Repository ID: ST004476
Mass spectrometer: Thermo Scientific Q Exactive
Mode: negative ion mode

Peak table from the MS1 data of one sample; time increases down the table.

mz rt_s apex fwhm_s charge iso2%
236.030 811 1.4e5 7 - -
361.138 811 1.1e5 9 - -
197.022 813 1.4e5 9 - -
256.096 813 1.3e5 7 - -
292.072 813 1.3e5 7 - -
289.010 814 9.4e5 9 - -
333.059 814 9.4e5 9 1 -
540.053 814 7.8e5 10 1 -
535.084 814 5.2e5 10 - -
355.088 814 1.9e5 9 - -
289.511 814 1.6e5 6 - -
190.036 814 1.4e5 9 - -
244.952 814 1.3e5 9 - -
187.109 816 5.1e5 8 - -
162.893 816 1.6e5 14 - -
288.084 818 1.2e5 10 - -
117.929 819 3.1e5 14 - -
287.100 819 2.8e5 8 - -
100.986 819 1.2e5 27 - -
604.069 821 3.4e5 7 - -
229.012 821 2.5e5 19 - -
322.044 821 2.1e5 7 - -
652.171 821 1.9e5 8 - -
341.109 821 1.4e5 14 - -
114.934 821 1.3e5 14 - -
639.104 823 6.3e5 7 2 -
289.033 823 5.3e5 9 - -
158.939 823 4.7e5 11 - -
640.103 823 4.5e5 7 2 -
481.000 823 4.4e5 11 1 53
586.526 823 3.9e5 9 2 -
174.992 823 3.4e5 24 - -
689.046 823 2.2e5 9 - -
541.021 823 2.1e5 11 - -
633.127 823 2.1e5 9 - -
597.512 823 2.0e5 7 - -
159.015 823 1.8e5 30 - -
691.042 823 1.2e5 7 - -
306.960 823 1.2e5 11 - -
336.024 823 1.1e5 9 - -
402.995 824 9.0e5 15 1 -
425.081 824 8.8e5 12 1 8
217.003 824 7.6e5 45 1 -
335.024 824 5.6e5 9 2 -
362.051 824 4.7e5 9 - -
96.999 824 3.5e5 5 - -
294.484 824 2.9e5 11 2 -
587.525 824 2.7e5 7 - -
527.954 824 2.3e5 7 - -
306.067 824 2.3e5 7 - -
264.473 824 2.3e5 9 - -
402.011 824 2.2e5 14 - -
527.971 824 1.9e5 11 - -
516.972 824 1.7e5 7 - -
401.130 824 1.5e5 17 - -
311.469 824 1.4e5 7 - -
132.982 824 1.3e5 18 - -
543.016 824 1.1e5 11 - -
765.041 826 6.9e5 9 1 45
106.041 826 4.3e5 9 - -
281.972 826 3.6e5 9 2 -
239.016 826 2.9e5 21 - -
251.961 826 1.9e5 7 - -
466.107 826 1.8e5 7 - -
184.001 826 1.8e5 12 - -
564.951 826 1.8e5 7 - -
251.104 826 1.4e5 7 - -
190.935 826 1.2e5 12 - -
709.121 828 5.4e5 10 1 13
442.017 828 4.2e5 24 - -
197.895 828 3.9e5 33 - -
370.978 828 3.2e5 10 - -
625.933 828 3.2e5 10 1 -
238.981 828 2.7e5 21 - -
240.977 828 2.7e5 10 - -
289.115 828 2.4e5 7 - -
454.976 828 2.3e5 9 - -
300.950 828 2.0e5 9 - -
863.017 828 1.8e5 7 - -
338.988 828 1.6e5 15 - -
254.959 828 1.4e5 14 - -
382.017 828 1.3e5 7 - -
723.911 828 1.2e5 7 - -
523.999 830 3.5e5 14 - -
701.942 830 3.4e5 12 - -
361.452 830 2.8e5 10 2 -
282.962 830 2.7e5 12 - -
580.938 830 1.9e5 14 - -
243.039 830 1.7e5 12 - -
404.053 830 1.6e5 21 - -
178.960 830 1.3e5 22 - -
78.982 831 3.8e5 12 - -
198.983 831 3.4e5 40 - -
195.036 831 3.3e5 12 - -
194.900 831 2.2e5 33 - -
202.012 831 1.6e5 15 - -
621.975 831 1.3e5 6 - -
99.008 831 1.2e5 165 - -
96.990 831 1.1e5 13 - -
134.943 833 3.7e5 17 - -
684.831 833 3.0e5 13 - -
481.977 833 2.0e5 19 - -
294.872 833 1.9e5 19 - -
412.869 833 1.4e5 10 - -
278.949 833 1.2e5 34 - -
198.918 835 6.4e5 19 - -
97.974 835 5.5e5 19 - -
782.807 835 1.2e5 8 - -
439.085 835 1.2e5 12 - -
330.879 835 1.1e5 13 - -
78.936 836 7.0e5 15 - -
194.858 836 5.8e5 13 - -
510.859 836 4.9e5 14 - -
176.860 836 2.5e5 13 - -
608.836 836 2.4e5 22 - -
414.845 836 2.0e5 26 - -
292.761 836 1.7e5 13 - -
490.881 836 1.3e5 10 - -
521.983 838 7.3e5 12 1 -
195.032 838 3.1e5 14 - -
232.902 838 1.4e5 19 - -
512.822 840 3.7e5 26 - -
610.799 840 3.2e5 26 - -
271.472 840 1.7e5 10 - -
320.461 840 1.4e5 12 - -
706.813 840 1.4e5 17 - -
175.946 840 1.3e5 43 - -
96.940 841 7.7e5 7 - -
387.117 841 3.4e5 11 1 -
301.483 841 1.6e5 16 - -
118.952 843 1.2e5 91 - -
111.947 843 1.1e5 53 - -
211.001 845 7.7e5 12 1 -
271.022 845 2.3e5 12 - -
431.026 845 1.6e5 12 - -
521.006 845 1.5e5 10 - -
393.070 845 1.1e5 12 - -
423.030 847 7.2e5 14 1 5
154.027 847 1.1e5 9 - -
237.988 849 2.1e5 12 - -
78.982 849 1.4e5 26 - -
106.041 850 4.1e5 17 - -
432.856 850 1.2e5 23 - -
121.031 852 2.6e5 153 - -
71.013 852 1.8e5 25 - -
180.952 852 1.2e5 82 - -
97.000 857 8.5e5 17 - -
217.119 857 1.3e5 12 - -
96.939 861 9.1e5 29 - -
274.141 861 1.4e5 19 - -
475.989 864 1.6e5 27 - -
182.058 866 5.5e5 26 1 -
378.012 866 4.5e5 21 - -
122.985 866 2.9e5 24 - -
563.183 873 1.6e5 12 1 -
78.981 874 1.1e5 13 - -
97.001 878 5.6e5 10 - -
337.001 881 2.5e5 25 1 44
231.135 881 1.8e5 8 - -
97.000 888 5.3e5 24 - -
71.013 888 1.6e5 140 - -
73.029 898 9.0e5 206 - -
96.938 902 4.2e5 10 - -
336.887 903 1.6e5 76 - -
176.983 903 1.4e5 94 - -
97.000 905 3.6e5 4 - -
106.041 906 7.7e5 30 - -
96.938 907 3.6e5 2 - -
156.998 907 2.4e5 169 - -
98.974 907 3.7e5 35 - -
96.939 907 4.0e5 5 - -
95.980 908 3.7e5 146 - -
97.001 908 4.0e5 4 - -
156.005 908 1.8e5 169 - -
144.975 909 1.2e5 92 - -
265.075 910 1.2e5 112 - -
96.939 910 4.0e5 4 - -
181.947 912 1.2e5 73 - -
96.940 912 2.4e5 2 - -
115.076 913 5.6e5 244 - -
252.924 913 1.4e5 76 - -
101.061 914 5.9e5 210 - -
97.000 914 3.8e5 3 - -
123.989 915 1.3e5 147 - -
76.970 918 3.6e5 114 - -
274.872 918 1.9e5 53 - -
194.906 919 4.6e5 50 - -
97.000 926 3.0e5 7 - -
96.938 933 3.5e5 7 - -
97.000 933 3.6e5 6 - -
132.868 940 1.8e5 13 - -
97.000 941 4.0e5 6 - -
222.134 941 5.5e5 28 1 -
96.940 942 3.4e5 6 - -
98.974 944 3.7e5 5 - -
97.001 945 4.1e5 3 - -
96.938 945 2.1e5 4 - -
121.031 945 1.8e5 1 - -
96.939 947 4.4e5 5 - -
98.974 948 3.8e5 3 - -
